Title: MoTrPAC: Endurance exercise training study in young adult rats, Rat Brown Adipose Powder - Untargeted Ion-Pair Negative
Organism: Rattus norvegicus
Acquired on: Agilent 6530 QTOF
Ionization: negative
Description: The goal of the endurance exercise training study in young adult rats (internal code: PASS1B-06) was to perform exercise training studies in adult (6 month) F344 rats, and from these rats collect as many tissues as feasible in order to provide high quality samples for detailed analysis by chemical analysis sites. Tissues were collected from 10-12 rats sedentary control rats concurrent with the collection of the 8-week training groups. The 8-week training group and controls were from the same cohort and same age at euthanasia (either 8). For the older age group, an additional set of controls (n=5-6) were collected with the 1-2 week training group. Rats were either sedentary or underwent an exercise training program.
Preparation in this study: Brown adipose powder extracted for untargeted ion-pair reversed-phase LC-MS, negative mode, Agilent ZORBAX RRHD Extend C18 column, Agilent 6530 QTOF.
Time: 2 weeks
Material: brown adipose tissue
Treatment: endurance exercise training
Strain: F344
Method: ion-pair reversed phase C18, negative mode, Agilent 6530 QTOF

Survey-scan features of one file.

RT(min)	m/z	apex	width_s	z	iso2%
2.18	392.153	4.2e3	8	-	-
2.18	497.151	3.1e3	10	-	-
2.18	399.098	2.9e3	7	-	-
2.18	783.225	2.6e3	7	-	-
2.18	327.063	2.6e3	8	-	-
2.18	250.951	2.5e3	13	-	-
2.18	573.135	2.4e3	10	-	-
2.18	256.094	2.4e3	19	-	-
2.19	530.192	1.1e4	7	1	-
2.19	562.206	7.5e3	8	1	-
2.19	354.083	5.8e3	10	1	-
2.19	427.102	5.5e3	9	-	-
2.19	568.224	5.0e3	8	-	-
2.19	536.207	5.0e3	8	1	-
2.19	733.245	4.7e3	7	1	37
2.19	520.156	4.1e3	8	-	-
2.19	701.232	3.7e3	6	1	-
2.19	586.181	3.5e3	8	1	-
2.19	492.240	3.4e3	6	-	-
2.19	361.142	3.0e3	6	-	-
2.19	936.300	2.9e3	4	-	-
2.19	429.099	2.7e3	9	-	-
2.19	715.281	2.7e3	6	-	-
2.19	467.047	2.6e3	17	-	-
2.19	501.142	2.6e3	6	-	-
2.19	502.186	2.4e3	4	-	-
2.19	602.153	2.4e3	8	-	-
2.19	792.374	2.3e3	5	-	-
2.19	387.189	2.3e3	9	-	-
2.19	349.117	2.3e3	6	-	-
2.21	289.184	1.1e4	7	-	-
2.21	409.129	9.8e3	10	1	-
2.21	498.175	8.2e3	8	-	-
2.21	633.279	8.0e3	7	1	-
2.21	639.298	7.0e3	6	-	-
2.21	651.250	5.8e3	6	1	50
2.21	189.097	5.6e3	9	-	-
2.21	683.264	5.5e3	8	1	-
2.21	580.170	5.4e3	8	1	32
2.21	339.163	5.0e3	7	-	-
2.21	689.283	4.9e3	6	-	-
2.21	548.155	4.5e3	7	1	55
2.21	454.216	4.5e3	6	-	-
2.21	451.163	3.7e3	10	-	-
2.21	500.172	3.6e3	5	-	-
2.21	598.136	3.6e3	6	-	-
2.21	657.270	3.3e3	5	-	-
2.21	504.195	3.1e3	6	-	-
2.21	342.173	3.0e3	8	-	-
2.21	751.213	2.8e3	7	-	-
2.21	886.317	2.8e3	6	1	-
2.21	644.207	2.5e3	11	-	-
2.21	603.270	2.4e3	4	-	-
2.21	507.158	2.3e3	9	-	-
2.23	436.242	1.3e4	7	-	-
2.23	589.319	5.1e3	7	1	-
2.23	457.181	3.9e3	7	-	-
2.23	836.340	3.5e3	6	-	-
2.23	786.357	3.0e3	7	-	-
2.23	469.137	3.0e3	10	-	-
2.23	804.328	2.6e3	5	-	-
2.23	473.060	2.5e3	11	-	-
2.23	449.198	2.3e3	5	-	-
2.23	435.038	2.3e3	5	-	-
2.24	304.103	9.4e3	10	-	-
2.24	551.140	3.0e3	12	-	-
2.24	519.123	2.6e3	10	-	-
2.24	638.091	2.6e3	7	-	-
2.26	325.041	3.6e3	10	-	-
2.26	380.091	3.3e3	12	-	-
2.26	398.063	2.7e3	11	-	-
2.27	236.004	3.2e3	13	-	-
2.27	386.107	2.5e3	9	-	-
2.27	533.170	2.5e3	5	-	-
2.29	381.010	6.1e3	6	-	-
2.29	534.086	5.9e3	7	-	-
2.29	546.042	5.1e3	7	-	-
2.29	463.015	3.9e3	5	-	-
2.29	458.103	3.7e3	8	-	-
2.29	374.995	3.7e3	5	-	-
2.29	326.989	2.4e3	14	-	-
2.31	452.083	1.1e4	8	-	-
2.31	376.098	6.4e3	16	-	-
2.31	628.045	3.9e3	6	-	-
2.31	528.069	3.8e3	10	-	-
2.31	710.049	2.5e3	5	-	-
2.31	646.022	2.5e3	18	-	-
2.31	540.106	2.3e3	6	-	-
2.32	529.176	5.0e3	19	-	-
2.32	605.159	4.6e3	10	-	-
2.32	625.128	2.5e3	6	-	-
2.32	681.145	2.5e3	11	-	-
2.32	705.132	2.5e3	14	-	-
2.32	682.257	2.4e3	15	-	-
2.32	548.037	2.3e3	7	-	-
2.34	459.126	1.2e4	12	-	-
2.34	594.230	1.1e4	12	1	-
2.34	523.156	1.0e4	17	-	-
2.34	388.052	8.8e3	26	1	45
2.34	541.130	8.3e3	21	1	48
